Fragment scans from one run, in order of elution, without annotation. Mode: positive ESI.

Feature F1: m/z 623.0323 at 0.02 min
204.974 [4] | 269.932 [5] | 287.945 [5] | 289.944 [7] | 290.929 [5] | 291.937 [5] | 331.953 [15] | 351.959 [9] | 353.953 [5] | 393.969 [21] | 413.976 [14] | 415.973 [14] | 455.987 [23] | 457.982 [6] | 475.993 [23] | 477.989 [37] | 478.990 [5] | 540.005 [100] | 541.011 [13] | 558.016 [36] | 623.031 [93]

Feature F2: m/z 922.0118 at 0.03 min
301.113 [5] | 319.226 [3] | 369.988 [4] | 677.835 [4] | 677.980 [5] | 789.967 [4] | 922.025 [100]

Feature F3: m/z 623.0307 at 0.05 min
287.947 [6] | 289.943 [8] | 291.939 [5] | 329.958 [4] | 331.950 [12] | 351.963 [10] | 353.955 [5] | 373.968 [5] | 393.969 [23] | 395.965 [5] | 413.979 [14] | 415.973 [15] | 455.985 [20] | 457.974 [6] | 475.997 [26] | 477.989 [38] | 478.990 [7] | 540.006 [95] | 541.006 [9] | 558.019 [33] | 559.014 [4] | 623.033 [100]

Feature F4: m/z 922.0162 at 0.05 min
622.026 [4] | 789.939 [4] | 922.011 [100]

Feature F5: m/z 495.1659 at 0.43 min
141.023 [6] | 161.013 [7] | 161.036 [4] | 162.996 [15] | 175.035 [5] | 181.009 [15] | 189.023 [6] | 199.021 [100] | 200.026 [8] | 207.013 [5] | 217.018 [6] | 231.067 [6] | 232.995 [4] | 241.020 [6] | 259.081 [67]

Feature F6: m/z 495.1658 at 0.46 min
99.052 [4] | 157.010 [6] | 161.957 [4] | 162.996 [11] | 171.023 [4] | 173.029 [5] | 181.015 [9] | 198.988 [9] | 199.022 [100] | 200.024 [7] | 217.025 [9] | 233.000 [4] | 258.991 [6] | 259.077 [88] | 260.081 [10] | 261.033 [8] | 261.087 [5] | 280.076 [5] | 281.067 [5] | 298.062 [5] | 308.046 [4] | 331.078 [5]

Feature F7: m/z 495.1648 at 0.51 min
163.001 [21] | 173.029 [5] | 181.014 [8] | 198.968 [7] | 199.022 [100] | 217.027 [5] | 259.078 [79] | 260.083 [6]

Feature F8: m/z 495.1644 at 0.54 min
157.011 [5] | 162.997 [15] | 181.012 [6] | 199.022 [100] | 200.021 [7] | 217.036 [6] | 259.077 [77] | 260.079 [8] | 281.062 [6]

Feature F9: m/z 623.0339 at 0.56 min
269.937 [4] | 287.943 [5] | 289.941 [7] | 331.951 [16] | 333.945 [4] | 351.961 [11] | 353.956 [6] | 354.942 [4] | 393.970 [24] | 413.973 [17] | 415.972 [18] | 455.985 [17] | 457.982 [6] | 475.992 [18] | 477.988 [34] | 478.984 [7] | 540.006 [100] | 541.003 [11] | 558.016 [30] | 623.031 [86]

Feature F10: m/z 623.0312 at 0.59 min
248.981 [4] | 269.942 [5] | 287.944 [4] | 289.946 [7] | 331.954 [13] | 351.960 [9] | 353.958 [5] | 373.964 [5] | 393.970 [20] | 395.973 [4] | 413.977 [17] | 415.969 [12] | 455.986 [18] | 457.986 [6] | 475.993 [24] | 477.986 [34] | 478.988 [6] | 540.007 [95] | 540.998 [11] | 558.015 [36] | 559.019 [5] | 623.031 [100]

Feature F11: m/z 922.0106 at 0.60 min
210.051 [6] | 291.002 [4] | 644.007 [6] | 790.015 [8] | 922.008 [100]

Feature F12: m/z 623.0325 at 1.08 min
269.938 [5] | 287.949 [6] | 289.946 [8] | 331.955 [15] | 333.951 [5] | 351.960 [10] | 353.954 [5] | 373.963 [6] | 393.971 [23] | 395.968 [5] | 413.980 [15] | 415.973 [15] | 455.989 [21] | 457.989 [6] | 475.993 [26] | 477.989 [39] | 478.989 [6] | 540.005 [100] | 541.006 [12] | 558.017 [35] | 559.028 [5] | 623.032 [96]

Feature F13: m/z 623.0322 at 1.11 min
269.939 [5] | 287.947 [6] | 289.944 [8] | 290.928 [7] | 291.939 [6] | 331.954 [12] | 351.959 [9] | 353.959 [6] | 373.962 [5] | 393.968 [22] | 395.964 [5] | 413.976 [15] | 415.973 [16] | 455.988 [20] | 457.985 [8] | 475.995 [21] | 477.991 [39] | 478.986 [6] | 540.007 [100] | 541.010 [11] | 558.017 [37] | 623.032 [94]

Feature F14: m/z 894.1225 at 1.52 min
178.089 [5] | 273.096 [100] | 274.094 [14] | 476.972 [5] | 490.563 [5] | 644.025 [12] | 674.482 [5]

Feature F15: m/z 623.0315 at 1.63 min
269.935 [4] | 289.941 [6] | 290.930 [5] | 291.941 [4] | 331.953 [13] | 351.959 [10] | 353.955 [5] | 393.970 [24] | 395.965 [4] | 413.976 [18] | 415.970 [14] | 455.985 [21] | 457.982 [7] | 475.994 [23] | 477.989 [40] | 540.006 [100] | 541.010 [12] | 558.015 [36] | 623.031 [97]

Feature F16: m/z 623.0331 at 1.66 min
269.937 [5] | 289.939 [7] | 291.938 [5] | 331.953 [10] | 351.962 [8] | 353.954 [5] | 373.966 [4] | 393.968 [18] | 413.976 [13] | 415.971 [12] | 455.988 [19] | 457.978 [5] | 475.992 [20] | 477.987 [33] | 478.988 [5] | 539.888 [4] | 540.006 [100] | 541.010 [11] | 558.018 [33] | 623.032 [85]

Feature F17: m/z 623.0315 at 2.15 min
287.947 [5] | 289.943 [6] | 290.926 [4] | 329.957 [5] | 331.954 [11] | 351.959 [8] | 352.947 [5] | 353.956 [6] | 391.980 [4] | 393.969 [25] | 395.967 [4] | 413.977 [17] | 415.969 [16] | 455.987 [21] | 457.984 [6] | 475.991 [24] | 477.989 [38] | 540.006 [100] | 541.008 [14] | 558.018 [30] | 559.024 [5] | 623.032 [96]

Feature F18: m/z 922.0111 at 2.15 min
182.077 [3] | 678.976 [4] | 789.946 [4] | 922.015 [100]

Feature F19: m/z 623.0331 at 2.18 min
125.994 [4] | 287.950 [4] | 289.945 [5] | 291.941 [5] | 329.957 [5] | 331.952 [14] | 351.962 [10] | 353.955 [5] | 373.964 [4] | 393.969 [24] | 413.975 [18] | 415.974 [15] | 455.989 [17] | 457.987 [6] | 475.993 [24] | 477.987 [40] | 478.986 [5] | 540.005 [94] | 541.012 [12] | 558.016 [32] | 559.022 [6] | 623.032 [100]

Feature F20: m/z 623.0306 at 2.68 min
269.937 [5] | 289.944 [10] | 290.929 [5] | 291.941 [6] | 329.957 [5] | 331.954 [11] | 333.949 [5] | 351.963 [12] | 352.945 [5] | 393.968 [25] | 395.967 [7] | 413.977 [18] | 415.972 [14] | 455.989 [22] | 457.983 [6] | 475.989 [25] | 477.989 [45] | 478.995 [6] | 540.005 [97] | 541.008 [15] | 558.015 [37] | 623.031 [100]

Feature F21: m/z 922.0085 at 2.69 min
300.117 [3] | 300.999 [7] | 301.075 [48] | 302.073 [10] | 303.019 [3] | 303.059 [3] | 304.065 [3] | 677.969 [4] | 789.995 [8] | 922.008 [100]

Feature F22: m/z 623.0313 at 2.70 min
125.995 [5] | 287.948 [5] | 289.942 [7] | 290.930 [5] | 331.951 [12] | 351.962 [9] | 373.965 [6] | 391.978 [5] | 393.968 [26] | 395.966 [5] | 411.983 [5] | 413.975 [15] | 415.973 [17] | 455.983 [20] | 457.983 [6] | 475.994 [26] | 477.988 [46] | 478.986 [6] | 540.006 [100] | 541.006 [12] | 558.015 [35] | 623.031 [88]

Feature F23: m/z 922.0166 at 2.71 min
248.050 [3] | 257.138 [2] | 301.072 [25] | 302.052 [4] | 303.065 [4] | 417.120 [4] | 644.013 [2] | 653.017 [2] | 922.020 [100]

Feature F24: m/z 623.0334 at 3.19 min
204.972 [6] | 287.947 [5] | 289.942 [9] | 290.918 [5] | 329.959 [6] | 331.955 [13] | 351.962 [10] | 353.950 [6] | 373.967 [7] | 393.970 [25] | 395.967 [6] | 413.973 [18] | 415.973 [13] | 455.987 [21] | 457.985 [7] | 475.991 [22] | 477.990 [43] | 478.988 [7] | 540.006 [100] | 541.000 [13] | 558.017 [36] | 623.032 [90]

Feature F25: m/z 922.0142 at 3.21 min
301.081 [4] | 555.275 [4] | 560.731 [5] | 565.828 [3] | 580.572 [3] | 622.048 [4] | 649.368 [3] | 656.088 [3] | 693.709 [4] | 721.605 [4] | 789.965 [6] | 922.008 [100]

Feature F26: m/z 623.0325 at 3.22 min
125.993 [6] | 269.937 [5] | 287.947 [5] | 289.943 [9] | 290.925 [5] | 291.940 [6] | 329.959 [5] | 331.950 [13] | 351.960 [11] | 393.969 [26] | 395.970 [5] | 413.970 [11] | 415.972 [16] | 455.985 [22] | 457.979 [5] | 475.992 [28] | 477.989 [37] | 478.989 [6] | 540.007 [100] | 541.010 [13] | 558.016 [32] | 623.033 [86]

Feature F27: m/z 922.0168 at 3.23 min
123.046 [3] | 280.054 [3] | 571.157 [3] | 591.987 [3] | 622.030 [5] | 719.521 [3] | 922.013 [100]

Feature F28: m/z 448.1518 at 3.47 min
105.036 [100] | 149.016 [6] | 173.111 [10] | 174.093 [79] | 175.100 [10] | 178.053 [5] | 200.961 [4] | 201.103 [21]

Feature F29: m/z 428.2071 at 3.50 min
121.067 [13] | 121.108 [10] | 131.088 [18] | 145.100 [11] | 157.106 [23] | 173.095 [16] | 191.107 [12] | 201.126 [10] | 225.161 [13] | 239.148 [10] | 253.194 [23] | 267.213 [12] | 269.184 [14] | 271.198 [10] | 277.189 [20] | 284.237 [12] | 295.201 [31] | 312.149 [9] | 312.231 [61] | 313.223 [18] | 330.240 [100] | 331.242 [38]

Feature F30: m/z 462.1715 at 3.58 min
105.037 [54] | 106.037 [6] | 174.096 [5] | 176.040 [4] | 188.109 [100] | 189.107 [16] | 200.096 [5] | 245.099 [5]

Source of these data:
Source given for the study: animalia
Instrument: maXis
Preparation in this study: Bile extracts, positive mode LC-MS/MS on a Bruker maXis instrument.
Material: bile
Method: positive mode LC-MS/MS, maXis
Study: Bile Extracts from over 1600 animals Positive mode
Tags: Bile Acids, Animals, Bile Salts
